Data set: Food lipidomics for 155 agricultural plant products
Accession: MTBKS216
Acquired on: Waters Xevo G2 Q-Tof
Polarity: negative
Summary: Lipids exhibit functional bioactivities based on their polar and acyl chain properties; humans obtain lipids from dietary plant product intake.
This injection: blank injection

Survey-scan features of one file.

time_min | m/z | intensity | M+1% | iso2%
0.06 | 178.843 | 8.1e2 | - | -
0.06 | 160.844 | 5.0e2 | - | -
0.09 | 214.880 | 8.9e2 | - | -
0.09 | 178.977 | 6.3e2 | - | -
0.09 | 180.840 | 5.4e2 | - | -
0.11 | 134.863 | 5.2e2 | - | -
0.16 | 162.840 | 5.0e2 | - | -
0.17 | 160.842 | 5.5e2 | - | -
0.19 | 219.841 | 5.8e2 | - | -
0.20 | 189.861 | 5.0e2 | - | -
0.22 | 162.840 | 4.6e2 | - | -
0.24 | 180.839 | 7.6e2 | - | -
0.25 | 146.965 | 3.2e3 | - | -
0.26 | 129.976 | 6.0e2 | - | -
0.27 | 176.842 | 1.2e3 | - | -
0.27 | 180.836 | 8.9e2 | - | -
0.28 | 287.058 | 6.0e2 | - | -
0.28 | 129.972 | 5.5e2 | - | -
0.29 | 178.842 | 1.9e3 | - | -
0.31 | 109.039 | 7.1e2 | - | -
0.33 | 160.841 | 7.0e2 | - | -
0.33 | 141.868 | 6.1e2 | - | -
0.33 | 162.840 | 4.6e2 | - | -
0.35 | 178.839 | 1.0e3 | - | -
0.36 | 168.886 | 1.1e3 | - | -
0.36 | 132.865 | 6.2e2 | - | -
0.38 | 210.948 | 5.0e2 | - | -
0.38 | 187.860 | 1.1e3 | - | -
0.38 | 162.838 | 6.1e2 | - | -
0.40 | 214.879 | 7.2e2 | - | -
0.40 | 219.844 | 6.1e2 | - | -
0.41 | 132.868 | 5.4e2 | - | -
0.42 | 182.920 | 4.7e2 | - | -
0.42 | 134.864 | 5.7e2 | - | -
0.43 | 187.862 | 1.0e3 | - | -
0.45 | 160.843 | 4.9e2 | - | -
0.47 | 143.865 | 6.6e2 | - | -
0.47 | 210.952 | 5.0e2 | - | -
0.49 | 322.714 | 4.7e2 | - | -
0.49 | 170.886 | 4.6e2 | - | -
0.52 | 160.842 | 5.2e2 | - | -
0.52 | 221.844 | 5.0e2 | - | -
0.54 | 214.881 | 6.8e2 | - | -
0.55 | 210.951 | 5.9e2 | - | -
0.57 | 180.838 | 7.9e2 | - | -
0.57 | 122.893 | 4.6e2 | - | -
0.58 | 178.976 | 6.6e2 | - | -
0.58 | 182.917 | 4.7e2 | - | -
0.59 | 162.839 | 5.5e2 | - | -
0.59 | 189.859 | 8.8e2 | - | -
0.61 | 178.839 | 1.1e3 | - | -
0.63 | 214.879 | 7.6e2 | - | -
0.63 | 243.897 | 4.6e2 | - | -
0.63 | 219.845 | 5.2e2 | - | -
0.67 | 210.949 | 5.7e2 | - | -
0.69 | 132.868 | 4.8e2 | - | -
0.73 | 109.040 | 6.5e2 | - | -
0.76 | 219.843 | 6.0e2 | - | -
0.77 | 293.173 | 5.0e2 | - | -
0.78 | 162.837 | 5.1e2 | - | -
0.79 | 221.841 | 7.0e2 | - | -
0.80 | 180.924 | 4.9e2 | - | -
0.81 | 187.859 | 1.2e3 | - | -
0.83 | 168.890 | 1.0e3 | - | -
0.83 | 206.973 | 4.7e2 | - | -
0.86 | 122.894 | 5.8e2 | - | -
0.87 | 180.922 | 4.6e2 | - | -
0.90 | 160.838 | 5.8e2 | - | -
0.90 | 214.880 | 7.9e2 | - | -
0.91 | 143.865 | 5.8e2 | - | -
0.91 | 216.873 | 4.6e2 | - | -
0.92 | 109.038 | 4.8e2 | - | -
0.93 | 143.863 | 5.9e2 | - | -
0.95 | 195.909 | 7.1e2 | - | -
0.98 | 180.838 | 6.2e2 | - | -
0.98 | 178.842 | 1.3e3 | - | -
0.98 | 109.038 | 4.9e2 | - | -
1.00 | 162.838 | 5.1e2 | - | -
1.00 | 210.949 | 6.6e2 | - | -
1.01 | 141.865 | 7.1e2 | - | -
1.02 | 160.839 | 5.1e2 | - | -
1.03 | 189.858 | 7.8e2 | - | -
1.03 | 195.904 | 5.6e2 | - | -
1.10 | 180.840 | 6.8e2 | - | -
1.12 | 214.879 | 5.9e2 | - | -
1.12 | 142.878 | 5.0e2 | - | -
1.14 | 219.846 | 5.5e2 | - | -
1.15 | 214.882 | 1.2e3 | - | -
1.15 | 243.896 | 5.9e2 | - | -
1.15 | 243.900 | 4.7e2 | - | -
1.17 | 221.846 | 5.1e2 | - | -
1.18 | 180.841 | 5.8e2 | - | -
1.20 | 160.844 | 6.0e2 | - | -
1.20 | 221.841 | 4.8e2 | - | -
1.22 | 178.840 | 1.0e3 | - | -
1.22 | 212.891 | 6.3e2 | - | -
1.22 | 180.837 | 5.3e2 | - | -
1.23 | 176.844 | 9.6e2 | - | -
1.23 | 219.847 | 7.4e2 | - | -
1.27 | 219.844 | 4.6e2 | - | -
1.28 | 214.876 | 6.2e2 | - | -
1.29 | 162.841 | 8.3e2 | - | -
1.31 | 141.869 | 7.8e2 | - | -
1.34 | 187.861 | 1.7e3 | - | -
1.34 | 180.840 | 6.2e2 | - | -
1.35 | 197.806 | 6.2e2 | - | -
1.35 | 195.810 | 5.2e2 | - | -
1.35 | 178.842 | 1.5e3 | - | -
1.35 | 141.866 | 6.1e2 | - | -
1.40 | 243.901 | 5.0e2 | - | -
1.41 | 214.881 | 6.2e2 | - | -
1.41 | 143.865 | 5.0e2 | - | -
1.42 | 189.857 | 6.7e2 | - | -
1.42 | 219.846 | 5.2e2 | - | -
1.43 | 109.041 | 7.2e2 | - | -
1.44 | 187.860 | 1.1e3 | - | -
1.46 | 162.839 | 6.2e2 | - | -
1.46 | 180.841 | 5.8e2 | - | -
1.49 | 189.860 | 6.5e2 | - | -
1.50 | 219.845 | 9.4e2 | - | -
1.50 | 197.810 | 4.6e2 | - | -
1.51 | 176.846 | 6.5e2 | - | -
1.52 | 122.898 | 4.7e2 | - | -
1.53 | 197.806 | 5.2e2 | - | -
1.54 | 162.840 | 7.6e2 | - | -
1.54 | 195.906 | 5.1e2 | - | -
1.55 | 197.805 | 8.6e2 | - | -
1.56 | 197.810 | 4.8e2 | - | -
1.56 | 325.183 | 5.0e2 | - | -
1.57 | 160.841 | 5.4e2 | - | -
1.58 | 189.858 | 9.4e2 | - | -
1.60 | 176.842 | 9.7e2 | - | -
1.60 | 143.863 | 4.7e2 | - | -
1.63 | 187.861 | 1.2e3 | - | -
1.63 | 127.869 | 4.9e2 | - | -
1.63 | 180.840 | 7.6e2 | - | -
1.65 | 160.842 | 6.6e2 | - | -
1.66 | 162.838 | 6.4e2 | - | -
1.66 | 143.867 | 5.4e2 | - | -
1.70 | 214.881 | 6.7e2 | - | -
1.70 | 168.890 | 5.4e2 | - | -
1.70 | 143.862 | 5.0e2 | - | -
1.71 | 195.811 | 5.6e2 | - | -
1.71 | 162.840 | 6.6e2 | - | -
1.75 | 109.041 | 7.8e2 | - | -
1.75 | 219.846 | 6.5e2 | - | -
1.79 | 141.868 | 8.0e2 | - | -
1.79 | 199.802 | 5.7e2 | - | -
1.79 | 180.840 | 6.7e2 | - | -
1.79 | 160.843 | 5.9e2 | - | -
1.79 | 143.866 | 4.6e2 | - | -
1.80 | 162.839 | 6.7e2 | - | -
1.81 | 187.861 | 1.2e3 | - | -
1.83 | 485.281 | 1.5e4 | 34 | 7
1.83 | 168.887 | 8.5e2 | - | -
1.84 | 176.843 | 1.1e3 | - | -
1.84 | 195.812 | 5.4e2 | - | -
1.84 | 197.808 | 5.1e2 | - | -
1.87 | 141.866 | 6.4e2 | - | -
1.90 | 160.838 | 4.6e2 | - | -
1.90 | 214.882 | 5.7e2 | - | -
1.92 | 160.842 | 7.1e2 | - | -
1.95 | 187.861 | 9.9e2 | - | -
1.95 | 189.857 | 9.4e2 | - | -
1.97 | 109.040 | 9.3e2 | - | -
1.98 | 195.814 | 5.1e2 | - | -
2.00 | 197.809 | 7.6e2 | - | -
2.00 | 195.810 | 7.0e2 | - | -
2.01 | 176.844 | 6.4e2 | - | -
2.06 | 199.802 | 7.8e2 | - | -
2.06 | 221.840 | 4.7e2 | - | -
2.07 | 168.887 | 7.5e2 | - | -
2.07 | 189.859 | 6.1e2 | - | -
2.10 | 141.868 | 6.9e2 | - | -
2.10 | 214.880 | 4.6e2 | - | -
2.11 | 195.811 | 7.0e2 | - | -
2.12 | 197.809 | 8.3e2 | - | -
2.13 | 160.842 | 7.2e2 | - | -
2.13 | 214.882 | 5.5e2 | - | -
2.14 | 109.040 | 6.1e2 | - | -
2.14 | 221.843 | 4.6e2 | - | -
2.14 | 216.881 | 6.2e2 | - | -
2.19 | 610.369 | 1.2e4 | 33 | 8
2.19 | 550.347 | 8.5e2 | 17 | -
2.19 | 662.332 | 5.0e2 | - | -
2.20 | 627.358 | 1.4e3 | - | -
2.20 | 197.803 | 6.4e2 | - | -
2.21 | 600.342 | 9.0e2 | 34 | -
2.26 | 219.843 | 8.9e2 | - | -
2.26 | 160.841 | 5.9e2 | - | -
2.26 | 221.840 | 5.4e2 | - | -
2.27 | 180.835 | 8.3e2 | - | -
2.28 | 168.887 | 6.8e2 | - | -
2.29 | 189.857 | 8.3e2 | - | -
2.30 | 214.878 | 6.6e2 | - | -
2.30 | 160.845 | 4.8e2 | - | -
2.30 | 243.899 | 6.2e2 | - | -
2.31 | 197.807 | 9.4e2 | - | -
2.31 | 168.887 | 5.7e2 | - | -
2.33 | 176.844 | 1.0e3 | - | -
